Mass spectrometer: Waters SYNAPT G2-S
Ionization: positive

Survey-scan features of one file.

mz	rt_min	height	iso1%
289.089	1.33	1.3e3	-
527.248	1.33	1.3e3	-
316.139	1.33	1.2e3	-
261.052	1.33	6.8e2	-
271.077	1.33	5.7e2	-
238.106	1.33	4.3e2	-
174.149	1.35	5.5e3	-
226.119	1.35	5.3e3	-
289.049	1.35	3.5e3	-
187.108	1.35	2.5e3	-
122.027	1.35	1.4e3	-
220.063	1.35	1.3e3	-
147.044	1.35	1.3e3	-
412.085	1.35	4.4e2	-
238.119	1.38	5.5e3	-
251.102	1.38	4.2e3	-
167.082	1.38	3.1e3	-
584.265	1.38	3.1e3	-
198.112	1.38	2.9e3	-
217.118	1.38	2.7e3	-
310.176	1.38	2.3e3	-
175.108	1.38	2.3e3	-
286.177	1.38	2.0e3	-
123.055	1.38	1.8e3	-
180.113	1.38	1.5e3	-
130.086	1.38	1.4e3	-
137.107	1.38	1.2e3	-
242.102	1.38	1.1e3	-
109.028	1.38	9.5e2	-
177.054	1.38	8.6e2	-
259.130	1.38	8.2e2	-
191.082	1.38	7.6e2	-
363.163	1.38	6.2e2	-
350.124	1.40	6.2e3	-
136.062	1.40	5.7e3	-
511.251	1.40	4.5e3	-
196.097	1.40	4.2e3	-
162.055	1.40	3.8e3	-
289.176	1.40	2.7e3	-
167.070	1.40	2.5e3	-
165.102	1.40	1.4e3	-
323.160	1.40	1.4e3	-
144.047	1.40	1.2e3	-
382.113	1.40	1.1e3	-
214.119	1.40	8.3e2	-
169.061	1.40	7.7e2	-
296.113	1.40	5.9e2	-
381.130	1.40	3.9e2	-
598.282	1.41	5.0e3	-
194.104	1.41	4.7e3	-
118.086	1.41	4.7e3	-
268.166	1.41	4.1e3	-
179.049	1.41	3.4e3	-
230.103	1.41	3.3e3	-
236.067	1.41	3.0e3	-
272.113	1.41	2.6e3	-
215.139	1.41	2.5e3	-
279.095	1.41	2.2e3	-
136.040	1.41	1.6e3	-
198.124	1.41	1.5e3	-
241.129	1.41	1.2e3	-
228.134	1.41	1.2e3	-
168.102	1.41	9.4e2	-
476.190	1.41	9.0e2	-
156.079	1.41	8.9e2	-
234.077	1.41	8.3e2	-
327.115	1.41	7.2e2	-
362.155	1.41	3.4e2	-
150.057	1.43	4.8e3	-
122.060	1.43	4.3e3	-
269.150	1.43	4.2e3	-
163.087	1.43	4.0e3	-
212.091	1.43	4.0e3	-
211.108	1.43	3.9e3	-
213.088	1.43	2.7e3	-
253.129	1.43	2.3e3	-
247.108	1.43	2.2e3	-
333.117	1.43	1.6e3	-
269.113	1.43	1.3e3	-
202.017	1.43	1.0e3	-
298.176	1.43	8.9e2	-
237.086	1.43	4.8e2	-
178.050	1.45	6.7e3	-
189.123	1.45	6.5e3	-
160.042	1.45	5.4e3	-
169.097	1.45	4.8e3	-
171.065	1.45	4.4e3	-
182.081	1.45	4.1e3	-
243.043	1.45	3.9e3	-
296.160	1.45	2.6e3	-
290.150	1.45	2.5e3	-
271.038	1.45	1.8e3	-
214.017	1.45	1.7e3	-
114.066	1.45	1.6e3	-
200.092	1.45	1.5e3	-
408.185	1.45	1.4e3	-
186.022	1.45	1.3e3	-
139.039	1.45	1.1e3	-
244.118	1.47	5.8e3	17
156.102	1.47	4.7e3	-
178.086	1.47	4.2e3	-
311.161	1.47	3.4e3	-
256.118	1.47	3.2e3	-
204.069	1.47	2.4e3	-
222.078	1.47	1.6e3	-
132.080	1.47	1.4e3	-
312.156	1.47	1.4e3	-
272.160	1.47	1.4e3	-
293.120	1.47	1.4e3	-
214.107	1.47	1.3e3	-
182.118	1.47	1.2e3	-
375.187	1.47	1.0e3	-
472.108	1.47	9.4e2	-
209.092	1.48	5.4e3	-
210.113	1.48	5.3e3	-
271.129	1.48	4.7e3	-
375.223	1.48	4.5e3	-
289.139	1.48	3.7e3	-
238.069	1.48	2.9e3	-
190.087	1.48	2.6e3	-
194.117	1.48	2.6e3	-
180.066	1.48	1.8e3	-
275.072	1.48	1.1e3	-
136.076	1.50	5.6e3	-
340.187	1.50	4.9e3	-
309.144	1.50	4.5e3	-
124.076	1.50	4.4e3	-
199.145	1.50	4.0e3	-
313.139	1.50	3.9e3	-
200.128	1.50	3.9e3	-
225.123	1.50	3.7e3	-
170.081	1.50	3.2e3	-
217.155	1.50	3.0e3	-
176.071	1.50	2.8e3	-
112.076	1.50	2.3e3	-
249.125	1.50	2.2e3	-
294.181	1.50	2.1e3	-
138.091	1.50	2.0e3	-
326.172	1.50	1.9e3	-
257.150	1.50	1.9e3	-
489.170	1.50	1.5e3	-
227.090	1.50	1.5e3	-
338.170	1.50	1.4e3	-
231.083	1.50	1.3e3	-
368.094	1.50	9.3e2	-
137.071	1.50	6.8e2	-
283.129	1.52	5.7e3	-
393.169	1.52	4.6e3	-
301.139	1.52	4.3e3	-
251.139	1.52	4.2e3	-
304.166	1.52	4.0e3	-
183.077	1.52	2.4e3	-
272.125	1.52	2.3e3	-
193.098	1.52	1.5e3	-
268.080	1.52	9.9e2	-
330.164	1.52	8.2e2	-
278.066	1.52	7.9e2	-
303.104	1.52	7.7e2	-
114.091	1.52	6.3e2	-
213.160	1.52	5.0e2	-
167.081	1.53	5.5e3	-
336.155	1.53	5.1e3	-
198.113	1.53	5.0e3	-
185.129	1.53	4.1e3	-
295.127	1.53	4.1e3	-
282.181	1.53	3.3e3	-
154.086	1.53	3.1e3	-
148.112	1.53	3.1e3	-
295.166	1.53	2.8e3	-
216.088	1.53	2.7e3	-
180.102	1.53	2.7e3	-
207.113	1.53	2.3e3	-
454.096	1.53	1.6e3	-
140.046	1.53	1.2e3	-
321.075	1.53	1.2e3	-
139.087	1.53	9.9e2	-
356.134	1.53	8.6e2	-
151.086	1.55	4.5e3	-
165.055	1.55	4.1e3	-
136.039	1.55	3.6e3	-
126.055	1.55	3.1e3	-
327.165	1.55	3.0e3	-
175.123	1.55	2.8e3	-
152.107	1.55	2.6e3	-
154.098	1.55	2.2e3	-
187.144	1.55	2.1e3	-
331.150	1.55	2.0e3	-
292.165	1.55	1.9e3	-
291.134	1.55	1.8e3	-
129.102	1.55	1.2e3	-
101.060	1.55	1.2e3	-
194.081	1.55	1.1e3	-
230.084	1.55	9.0e2	-
300.135	1.55	8.8e2	-
173.129	1.55	7.2e2	-
387.175	1.55	6.0e2	-
250.071	1.55	5.8e2	-
294.134	1.55	5.2e2	-
139.075	1.55	4.6e2	-
324.193	1.55	4.2e2	-
626.314	1.57	5.3e3	-
238.107	1.57	3.6e3	-
315.155	1.57	2.7e3	-
263.140	1.57	2.5e3	-
168.065	1.57	2.5e3	-
292.084	1.57	2.0e3	-
176.107	1.57	1.6e3	-
241.119	1.57	1.0e3	-
222.113	1.57	8.9e2	-
245.150	1.59	5.6e3	-
224.128	1.59	5.0e3	-
137.061	1.59	3.5e3	-
215.139	1.59	2.4e3	-
229.119	1.59	2.3e3	-
349.141	1.59	1.9e3	-
269.113	1.59	1.7e3	-
282.100	1.59	1.6e3	-
173.081	1.59	1.5e3	-
151.075	1.59	1.4e3	-
379.150	1.59	1.3e3	-
266.138	1.59	1.1e3	-
192.066	1.59	1.0e3	-
289.084	1.59	8.0e2	-
321.143	1.59	7.1e2	-
274.073	1.59	4.3e2	-
251.102	1.60	4.4e3	-
286.140	1.60	4.3e3	-
240.134	1.60	3.4e3	-
241.071	1.60	2.9e3	-
208.061	1.60	2.5e3	-
186.113	1.60	2.5e3	-
177.055	1.60	2.2e3	-
165.092	1.60	2.0e3	-
164.107	1.60	2.0e3	-
339.157	1.60	1.7e3	-
306.145	1.60	1.7e3	-
335.166	1.60	1.6e3	-
171.113	1.60	1.4e3	-
195.065	1.60	1.3e3	-
243.083	1.60	1.1e3	-
181.049	1.60	1.0e3	-
228.124	1.60	7.7e2	-
341.171	1.60	6.6e2	-
145.063	1.60	6.1e2	-
132.102	1.62	5.5e3	-
206.117	1.62	4.9e3	-
205.097	1.62	4.6e3	-
179.071	1.62	4.5e3	-
213.123	1.62	3.9e3	-
118.065	1.62	3.3e3	-
347.132	1.62	2.5e3	-
223.144	1.62	2.3e3	-
197.092	1.62	2.2e3	-
318.166	1.62	2.2e3	-
170.062	1.62	2.1e3	-
197.080	1.62	1.9e3	-
237.123	1.62	1.9e3	-
423.177	1.62	9.5e2	-
181.134	1.62	8.7e2	-
249.086	1.62	7.4e2	-
261.090	1.62	6.5e2	-
236.092	1.65	5.0e3	-
207.065	1.65	4.0e3	-
313.139	1.65	3.7e3	-
130.050	1.65	3.3e3	14
258.080	1.65	3.3e3	-
140.071	1.65	3.0e3	-
195.113	1.65	2.9e3	-
261.144	1.65	2.7e3	-
219.114	1.65	2.4e3	-
123.044	1.65	2.0e3	-
203.082	1.65	1.6e3	-
277.118	1.65	1.5e3	-
145.029	1.65	1.5e3	-
187.109	1.65	1.4e3	-
357.167	1.65	1.2e3	-
259.108	1.65	1.1e3	-
252.085	1.65	1.0e3	-
314.159	1.65	7.2e2	-
148.040	1.65	4.7e2	-
281.149	1.67	5.4e3	-
357.211	1.67	5.0e3	-
287.160	1.67	4.3e3	-
198.076	1.67	4.3e3	-
250.144	1.67	4.1e3	-
155.070	1.67	3.1e3	-
239.139	1.67	2.9e3	-
247.108	1.67	2.7e3	-
178.087	1.67	2.6e3	-
133.086	1.67	2.5e3	-
211.144	1.67	2.4e3	-
177.112	1.67	1.9e3	-
241.155	1.67	1.8e3	-
263.103	1.67	1.1e3	-
221.129	1.67	1.1e3	-
309.182	1.67	9.4e2	-
202.087	1.67	7.8e2	-
239.090	1.67	7.2e2	-
183.101	1.67	6.9e2	-
380.097	1.67	6.8e2	-
237.074	1.67	6.3e2	-
196.097	1.68	5.8e3	-
214.144	1.68	4.8e3	-
231.170	1.68	4.4e3	-
152.071	1.68	3.4e3	-
183.112	1.68	2.8e3	-
110.060	1.68	2.5e3	-
168.102	1.68	2.1e3	-
353.171	1.68	1.4e3	-
155.118	1.68	1.3e3	-
179.082	1.68	1.2e3	-
379.063	1.68	6.5e2	-
244.155	1.70	6.3e3	-
116.051	1.70	5.1e3	-
245.161	1.70	4.5e3	-
246.074	1.70	4.4e3	-
310.146	1.70	1.9e3	-
206.081	1.70	1.4e3	-
339.068	1.70	1.0e3	-
401.238	1.72	5.4e3	-
271.060	1.72	4.4e3	-
159.029	1.72	4.2e3	-
166.086	1.72	4.1e3	13
360.129	1.72	3.3e3	-
401.180	1.72	2.1e3	-
351.104	1.72	1.4e3	-
365.085	1.72	1.2e3	-
311.110	1.72	8.7e2	-
208.060	1.73	6.1e3	-
316.175	1.73	6.0e3	-
223.096	1.73	4.4e3	-
181.086	1.73	3.6e3	-
241.107	1.73	3.6e3	-
133.086	1.73	3.5e3	-
362.216	1.73	2.1e3	-
164.036	1.73	2.0e3	-
317.118	1.73	1.9e3	-
128.107	1.73	1.7e3	-
220.063	1.73	1.7e3	-
139.075	1.73	1.3e3	-
344.206	1.73	1.1e3	-
213.112	1.73	9.4e2	-
212.128	1.73	8.6e2	-
133.065	1.73	5.6e2	-
273.075	1.75	4.0e3	-
120.081	1.75	3.3e3	-
223.109	1.75	2.7e3	-
121.065	1.75	2.6e3	-
307.078	1.75	2.5e3	-
444.063	1.75	1.6e3	-
209.081	1.75	7.5e2	-
360.200	1.75	6.2e2	-
126.022	1.75	3.7e2	-
189.052	1.77	6.5e3	-
269.009	1.77	5.2e3	11
241.086	1.77	4.7e3	-
146.060	1.77	4.6e3	-
202.107	1.77	4.4e3	15
281.080	1.77	3.0e3	-
118.065	1.77	2.6e3	-
451.036	1.77	2.3e3	-
544.126	1.77	2.2e3	-
131.086	1.77	2.0e3	-
527.099	1.77	1.9e3	-
807.171	1.77	1.7e3	-
290.991	1.77	1.7e3	-
274.111	1.77	1.5e3	-
192.065	1.77	1.4e3	-
195.066	1.77	1.1e3	-
153.091	1.77	1.1e3	-
415.160	1.77	1.1e3	-
171.042	1.77	1.0e3	-
794.039	1.77	7.6e2	-
532.053	1.77	7.4e2	-
1053.192	1.77	7.4e2	-
278.107	1.77	7.2e2	-
345.006	1.77	7.1e2	-
103.054	1.77	6.8e2	-
137.060	1.79	5.8e3	-
310.165	1.79	5.5e3	-
222.076	1.79	4.7e3	-
332.134	1.79	4.4e3	22
445.263	1.79	4.0e3	24
283.165	1.79	3.9e3	-
153.055	1.79	3.5e3	-
156.102	1.79	2.8e3	-
211.145	1.79	2.4e3	-
284.974	1.79	1.8e3	-
245.186	1.79	1.4e3	-
237.159	1.79	1.4e3	-
372.126	1.79	1.2e3	-
125.060	1.79	1.1e3	-
200.129	1.79	8.7e2	-
303.135	1.79	6.8e2	-
267.121	1.79	5.6e2	-
141.091	1.79	4.9e2	-
205.016	1.79	4.3e2	-
254.102	1.80	4.6e3	-
265.154	1.80	4.2e3	-
180.102	1.80	3.4e3	-
